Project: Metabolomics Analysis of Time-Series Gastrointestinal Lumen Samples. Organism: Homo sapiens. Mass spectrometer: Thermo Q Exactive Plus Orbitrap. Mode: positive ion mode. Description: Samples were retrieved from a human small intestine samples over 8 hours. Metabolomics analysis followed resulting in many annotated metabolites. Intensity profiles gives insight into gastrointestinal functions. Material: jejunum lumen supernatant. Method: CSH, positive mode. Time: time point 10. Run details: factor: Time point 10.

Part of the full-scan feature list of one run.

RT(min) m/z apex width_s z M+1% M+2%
5.01 840.626 2.2e5 5 1 46 -
5.01 429.242 2.1e5 4 - - -
5.01 769.058 1.6e5 2 - - -
5.01 772.581 1.4e5 3 - - -
5.02 779.547 5.6e5 4 2 73 -
5.02 826.611 3.1e5 3 - - -
5.02 940.530 2.6e5 5 - - -
5.03 535.438 2.3e5 3 1 31 -
5.03 505.447 1.7e5 4 - - -
5.03 1008.517 1.4e5 5 - - -
5.04 1586.122 5.7e5 3 1 87 47
5.04 1170.831 2.5e5 3 1 58 -
5.04 580.496 1.6e5 3 - - -
5.04 195.640 1.1e6 4 2 12 -
5.04 195.645 7.4e5 4 - - -
5.04 820.529 6.5e5 4 1 48 -
5.04 793.563 6.0e5 4 2 84 -
5.04 195.890 5.5e5 4 - - -
5.04 862.513 5.2e5 4 1 45 39
5.04 1564.136 4.5e5 3 1 92 46
5.04 214.106 4.0e5 5 - - -
5.04 195.896 3.4e5 4 - - -
5.04 783.491 3.4e5 3 - - -
5.04 705.593 2.6e5 3 1 62 -
5.04 214.071 2.5e5 6 - - -
5.04 782.178 2.5e5 5 1 33 -
5.04 783.644 2.5e5 3 - - -
5.04 1195.339 2.2e5 3 2 186 -
5.04 201.135 2.0e5 4 - - -
5.04 196.181 1.8e5 10 - - -
5.04 782.991 1.5e5 4 - - -
5.05 214.144 4.7e5 5 - - -
5.05 792.556 4.0e5 5 - - -
5.05 1183.840 1.7e5 2 - - -
5.05 827.613 1.5e5 4 - - -
5.05 941.535 1.5e5 4 - - -
5.06 214.101 9.9e5 14 - - -
5.06 214.031 5.6e5 5 - - -
5.06 817.562 4.0e5 2 2 73 -
5.06 202.144 1.4e5 4 - - -
5.06 418.370 5.6e5 3 1 29 -
5.06 463.428 3.9e5 3 - - -
5.06 898.558 3.7e5 4 1 36 -
5.06 438.350 2.5e5 5 - - -
5.07 288.923 2.2e5 4 - - -
5.07 889.532 1.8e5 5 - - -
5.08 793.057 3.4e5 5 - - -
5.08 494.413 1.6e5 2 - - -
5.09 436.328 1.4e5 3 - - -
5.10 811.598 4.7e5 6 - - -
5.10 838.513 4.0e5 4 1 31 -
5.10 821.590 1.9e5 4 - - -
5.10 1563.123 1.8e5 3 - - -
5.10 442.406 2.5e5 3 - - -
5.11 769.564 8.5e5 3 2 85 -
5.11 796.529 6.8e5 5 - - -
5.11 1540.130 5.7e5 4 1 48 -
5.11 1159.337 3.8e5 4 2 146 -
5.11 771.574 3.1e5 3 - - -
5.11 1193.833 2.1e5 2 - - -
5.12 1139.853 8.7e5 4 - - -
5.12 1147.840 2.9e5 3 2 99 -
5.12 916.530 2.1e5 7 - - -
5.13 214.102 9.4e5 13 - - -
5.13 934.651 4.3e5 4 1 64 -
5.13 757.560 3.4e5 5 - - -
5.13 758.207 2.8e5 5 - - -
5.14 740.077 1.1e6 4 - - -
5.14 189.890 1.1e6 5 - - -
5.14 770.570 9.0e5 5 - - -
5.14 179.400 8.5e5 4 - - -
5.14 1538.120 8.3e5 4 1 117 -
5.14 761.068 8.0e5 5 - - -
5.14 1138.849 7.9e5 4 2 178 -
5.14 1118.359 7.6e5 4 2 154 -
5.14 189.896 7.3e5 5 - - -
5.14 749.075 7.2e5 3 2 73 -
5.14 179.646 5.8e5 4 - - -
5.14 1160.341 5.4e5 2 - - -
5.14 1098.371 5.3e5 3 - - -
5.14 1140.352 5.0e5 3 - - -
5.14 179.651 3.9e5 3 - - -
5.14 828.052 3.8e5 4 - - -
5.14 125.000 3.5e5 3 - - -
5.14 759.199 3.5e5 3 - - -
5.14 1497.641 3.4e5 2 - - -
5.14 808.066 2.9e5 3 - - -
5.14 1172.843 2.9e5 4 2 121 -
5.14 1147.336 2.3e5 3 - - -
5.14 190.141 2.1e5 4 - - -
5.14 190.146 1.5e5 3 - - -
5.14 1140.854 1.4e5 3 - - -
5.15 1152.353 2.9e5 3 2 190 -
5.15 802.609 5.5e5 5 1 45 -
5.15 1456.161 4.1e5 4 1 134 -
5.15 1434.178 3.6e5 4 1 104 -
5.15 425.379 3.3e5 3 - - -
5.15 794.059 2.7e5 5 2 100 -
5.15 766.556 2.7e5 4 - - -
5.15 214.110 2.6e5 10 - - -
5.15 717.959 2.4e5 3 - - -
5.15 1127.853 2.1e5 3 - - -
5.15 1132.365 1.7e5 4 - - -
5.16 383.369 9.1e5 3 1 24 -
5.16 820.589 4.7e5 4 1 57 -
5.16 797.533 4.7e5 5 - - -
5.16 623.389 4.6e5 4 1 43 -
5.16 409.384 4.2e5 4 1 22 -
5.16 816.627 4.1e5 3 1 46 -
5.16 834.605 3.7e5 6 1 32 -
5.16 721.605 3.1e5 3 - - -
5.16 724.509 2.9e5 3 - - -
5.16 741.081 2.0e5 3 - - -
5.16 184.891 2.0e5 3 - - -
5.17 773.571 4.0e5 4 2 86 -
5.17 304.182 2.4e5 3 - - -
5.18 876.556 2.0e5 3 - - -
5.18 802.551 1.4e5 4 - - -
5.18 214.150 6.1e5 12 - - -
5.18 960.666 5.1e5 4 - - -
5.18 773.073 2.1e5 2 - - -
5.18 196.158 1.4e5 2 - - -
5.19 801.549 1.6e5 6 - - -
5.20 965.623 3.8e5 3 1 46 -
5.21 554.517 5.5e5 4 1 41 -
5.21 214.145 5.5e5 5 - - -
5.21 449.339 2.8e5 6 - - -
5.21 961.670 2.5e5 3 - - -
5.21 436.329 2.3e5 9 - - -
5.21 793.597 1.9e5 4 - - -
5.21 742.539 1.5e5 4 - - -
5.22 172.207 1.8e5 8 - - -
5.22 153.139 1.7e5 22 - - -
5.22 200.193 1.6e5 3 - - -
5.22 576.499 3.0e5 4 - - -
5.22 722.563 1.5e5 4 - - -
5.22 420.887 1.4e5 3 - - -
5.23 435.323 5.7e5 23 - - -
5.23 792.594 3.5e5 4 - - -
5.23 362.928 3.1e5 5 - - -
5.23 158.965 1.8e5 6 - - -
5.23 218.921 1.3e5 3 - - -
5.24 652.452 3.7e5 4 1 40 -
5.24 607.394 2.6e5 3 1 57 -
5.24 294.940 1.6e5 3 - - -
5.25 694.499 5.0e5 3 1 38 -
5.25 708.515 3.6e5 4 1 61 -
5.25 430.915 3.3e5 6 - - -
5.25 586.441 2.6e5 3 1 45 -
5.25 216.924 2.4e5 6 - - -
5.25 673.546 2.4e5 3 - - -
5.25 687.562 2.0e5 3 1 28 -
5.25 258.099 1.9e5 6 - - -
5.25 629.376 1.9e5 4 - - -
5.25 214.068 1.8e5 5 - - -
5.25 631.499 1.8e5 4 - - -
5.25 336.252 1.6e5 4 - - -
5.27 196.162 1.4e5 6 - - -
5.29 768.554 5.1e5 5 1 49 -
5.29 822.544 4.9e5 5 1 48 25
5.29 942.547 3.0e5 6 1 73 -
5.29 841.066 1.5e5 3 - - -
5.30 807.073 1.0e6 4 1 27 -
5.30 196.143 8.2e5 4 - - -
5.30 214.148 7.0e5 15 - - -
5.30 196.149 5.1e5 4 - - -
5.30 864.529 4.7e5 4 1 38 33
5.30 1568.168 4.4e5 2 1 61 31
5.30 196.394 4.3e5 4 - - -
5.30 766.578 4.1e5 4 1 36 -
5.30 828.626 3.6e5 4 1 55 -
5.30 1590.150 3.4e5 3 1 116 47
5.30 795.579 3.0e5 4 2 123 -
5.30 214.072 2.7e5 7 - - -
5.30 196.400 2.5e5 4 - - -
5.30 836.545 2.1e5 5 1 31 -
5.30 184.074 1.9e5 4 - - -
5.30 784.992 1.9e5 3 - - -
5.30 214.113 1.8e5 2 - - -
5.30 1198.362 1.6e5 3 2 134 -
5.31 547.402 1.7e5 4 - - -
5.31 908.551 1.5e5 3 2 102 -
5.31 592.460 1.4e5 3 - - -
5.31 1010.535 1.4e5 3 - - -
5.31 842.641 3.5e5 4 1 70 -
5.31 196.160 1.6e5 19 - - -
5.32 891.548 1.5e5 5 - - -
5.32 165.092 1.5e5 3 - - -
5.33 445.369 2.5e5 4 1 22 -
5.34 135.102 6.4e5 8 - - -
5.34 429.374 2.8e5 4 - - -
5.35 796.588 8.1e5 9 1 47 13
5.35 452.364 1.6e5 5 - - -
5.35 832.587 3.8e5 6 1 49 -
5.36 214.031 5.3e5 6 - - -
5.38 429.242 3.7e5 6 1 26 -
5.38 449.339 2.2e5 12 1 39 -
5.38 472.904 2.1e5 10 - - -
5.38 415.274 1.9e5 5 - - -
5.38 214.113 1.8e5 3 - - -
